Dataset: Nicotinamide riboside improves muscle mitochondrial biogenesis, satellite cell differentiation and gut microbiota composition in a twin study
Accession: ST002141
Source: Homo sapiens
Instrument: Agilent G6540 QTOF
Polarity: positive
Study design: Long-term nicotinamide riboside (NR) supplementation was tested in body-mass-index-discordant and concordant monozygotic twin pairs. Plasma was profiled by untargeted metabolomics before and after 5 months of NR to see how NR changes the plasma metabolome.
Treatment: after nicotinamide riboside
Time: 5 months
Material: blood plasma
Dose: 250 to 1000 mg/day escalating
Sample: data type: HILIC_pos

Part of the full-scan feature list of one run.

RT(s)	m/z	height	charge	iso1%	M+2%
27	228.196	9.7e4	1	14	-
27	226.181	9.4e4	-	-	-
27	675.677	7.6e4	-	-	-
27	244.191	4.7e4	1	15	-
27	551.425	4.4e4	1	58	21
27	714.370	1.8e4	1	35	-
27	742.401	1.7e4	-	-	-
27	366.373	1.3e4	-	-	-
27	369.352	1.3e4	-	-	-
27	399.250	9.6e3	-	-	-
27	311.309	6.2e3	-	-	-
27	547.160	6.2e3	-	-	-
27	728.385	5.9e3	-	-	-
27	530.311	4.5e3	-	-	-
27	312.325	3.9e3	-	-	-
27	256.227	3.8e3	-	-	-
27	896.296	3.6e3	-	-	-
27	214.180	3.4e3	-	-	-
27	754.397	3.2e3	-	-	-
27	744.405	2.4e3	-	-	-
27	568.297	2.9e6	1	27	6
27	585.272	6.9e5	1	36	6
27	640.318	1.6e5	1	29	7
27	816.423	8.2e4	1	40	12
27	392.192	7.5e4	1	20	-
27	584.263	6.0e4	-	-	-
27	622.308	5.0e4	1	31	16
27	577.483	4.9e4	1	38	-
27	299.139	4.3e4	1	22	-
27	336.326	4.3e4	1	25	-
27	575.467	3.1e4	1	34	-
27	281.248	2.8e4	1	19	-
27	177.055	2.6e4	1	11	-
27	595.493	2.3e4	1	41	25
27	223.097	2.1e4	1	14	-
27	595.307	1.8e4	1	38	-
27	352.321	1.7e4	1	23	-
27	279.232	1.6e4	-	-	-
27	579.496	1.5e4	1	36	-
27	436.218	1.5e4	1	18	-
27	299.259	1.5e4	-	-	-
27	593.477	1.2e4	1	35	-
27	589.225	1.2e4	-	-	-
27	312.159	1.2e4	-	-	-
27	573.252	1.1e4	-	-	-
27	464.213	1.0e4	-	-	-
27	310.311	1.0e4	-	-	-
27	354.336	9.8e3	-	-	-
27	524.272	9.8e3	-	-	-
27	573.453	8.4e3	-	-	-
27	557.455	8.2e3	1	40	-
27	149.023	7.9e3	-	-	-
27	450.233	7.8e3	-	-	-
27	386.218	7.8e3	-	-	-
27	334.309	7.2e3	-	-	-
27	581.240	6.8e3	-	-	-
27	591.462	6.8e3	-	-	-
27	547.518	6.5e3	-	-	-
27	551.271	6.3e3	-	-	-
27	475.298	6.3e3	1	39	-
27	694.329	6.2e3	-	-	-
27	99.044	6.1e3	-	-	-
27	430.244	5.7e3	-	-	-
27	619.494	5.3e3	1	42	-
27	712.339	5.2e3	-	-	-
27	617.475	4.6e3	1	42	-
27	401.268	4.6e3	-	-	-
27	368.315	4.5e3	-	-	-
27	582.244	4.2e3	-	-	-
27	397.237	3.6e3	-	-	-
27	347.172	3.5e3	-	-	-
27	870.434	3.5e3	-	-	-
27	589.447	3.4e3	-	-	-
27	639.190	3.2e3	3	108	-
27	492.322	2.5e3	-	-	-
28	286.144	1.4e5	1	18	-
28	198.186	1.0e5	1	14	-
28	320.171	8.5e4	1	17	-
28	521.420	1.3e4	1	33	27
28	424.363	1.1e4	1	27	-
28	295.227	9.8e3	-	-	-
28	468.390	9.8e3	-	-	-
28	380.337	7.9e3	-	-	-
28	326.306	7.7e3	-	-	-
28	496.275	6.9e3	-	-	-
28	297.243	6.7e3	1	27	-
28	249.206	6.2e3	-	-	-
28	698.360	6.2e3	-	-	-
28	469.390	5.5e3	-	-	-
28	519.406	4.4e3	-	-	-
28	313.238	4.1e3	-	-	-
28	724.225	4.1e3	-	-	-
28	540.446	4.0e3	1	39	-
28	540.301	3.9e3	-	-	-
28	303.144	3.5e3	-	-	-
28	641.545	3.1e3	-	-	-
28	417.231	3.1e3	-	-	-
28	192.175	3.0e3	-	-	-
28	277.217	3.0e3	-	-	-
28	541.295	2.7e3	-	-	-
28	284.127	2.7e3	-	-	-
29	415.212	1.3e4	-	-	-
29	233.175	1.1e4	-	-	-
29	324.203	1.0e4	1	18	-
29	183.078	1.0e4	-	-	-
29	432.240	8.3e3	-	-	-
29	512.416	7.2e3	-	-	-
29	158.154	6.3e3	-	-	-
29	628.353	5.1e3	-	-	-
29	672.380	4.5e3	-	-	-
29	315.195	4.5e3	-	-	-
29	372.347	4.0e3	-	-	-
29	556.442	4.0e3	-	-	-
29	417.337	3.9e3	-	-	-
29	302.139	3.8e3	-	-	-
29	717.406	2.6e3	-	-	-
29	207.160	2.3e5	-	-	-
29	387.194	6.8e4	1	22	-
29	224.186	4.0e4	-	-	-
29	131.107	2.8e4	-	-	-
29	73.065	2.4e4	-	-	-
29	431.316	1.8e4	1	28	8
29	200.165	1.6e4	-	-	-
29	212.020	1.2e4	-	-	-
29	109.101	7.1e3	-	-	-
29	804.459	4.8e3	-	-	-
29	117.091	4.0e3	-	-	-
29	512.270	3.3e3	1	33	-
29	445.248	2.8e3	-	-	-
29	437.373	2.8e3	-	-	-
29	321.243	2.7e3	-	-	-
29	311.222	2.7e3	-	-	-
30	182.058	2.1e4	-	-	-
30	338.181	1.3e4	1	16	-
30	165.032	1.2e4	-	-	-
30	406.207	4.7e3	-	-	-
30	514.287	9.5e4	1	25	-
30	655.317	1.9e4	1	35	-
30	136.112	6.9e3	1	13	-
30	322.186	4.1e3	-	-	-
30	536.271	4.0e3	-	-	-
31	249.134	3.8e4	1	14	-
31	266.161	3.7e4	-	-	-
31	251.186	1.2e4	-	-	-
31	316.120	6.1e3	-	-	-
32	452.214	4.6e3	-	-	-
32	284.331	3.7e3	-	-	-
32	153.128	3.6e3	-	-	-
32	111.117	3.3e3	-	-	-
32	666.337	2.9e3	-	-	-
32	211.144	6.7e3	-	-	-
32	240.144	6.7e3	-	-	-
32	396.223	5.5e3	-	-	-
32	318.134	4.3e3	-	-	-
32	898.463	2.5e3	1	51	-
33	195.088	3.3e5	1	9	-
33	363.217	1.3e4	-	-	-
33	257.223	8.0e3	-	-	-
33	193.143	6.9e3	-	-	-
33	289.118	2.6e3	-	-	-
33	582.279	2.4e3	-	-	-
34	198.053	4.5e4	-	-	-
34	181.026	2.9e4	-	-	-
34	197.129	1.1e4	-	-	-
34	225.064	9.4e3	-	-	-
34	370.208	7.7e3	-	-	-
34	593.334	4.8e3	-	-	-
34	595.349	3.9e3	-	-	-
35	271.206	1.5e4	-	-	-
35	294.112	3.6e3	-	-	-
35	442.161	2.8e3	-	-	-
35	114.091	2.5e6	1	6	-
35	227.176	2.8e5	-	-	-
35	69.070	6.7e3	-	-	-
35	79.054	4.6e3	-	-	-
35	96.081	4.4e3	-	-	-
35	776.540	3.5e3	1	57	-
35	273.221	3.3e3	-	-	-
36	583.255	1.7e4	-	-	-
36	220.146	6.8e3	-	-	-
36	210.222	4.7e3	-	-	-
37	132.102	3.7e3	-	-	-
37	349.140	2.9e3	-	-	-
37	158.118	2.7e3	-	-	-
37	284.171	1.2e4	-	-	-
37	267.144	8.9e3	-	-	-
37	333.144	7.0e3	1	27	-
38	460.276	1.9e4	1	22	-
38	585.270	2.1e4	-	-	-
38	584.262	2.0e4	-	-	-
38	144.102	1.7e4	-	-	-
38	665.245	1.4e4	1	38	-
38	166.159	8.1e3	-	-	-
38	144.174	6.2e3	-	-	-
38	902.698	5.1e3	1	52	-
38	228.196	3.7e3	-	-	-
38	184.206	2.6e3	-	-	-
39	100.076	9.9e4	-	-	-
39	874.668	1.4e4	1	52	-
39	876.684	1.4e4	1	58	-
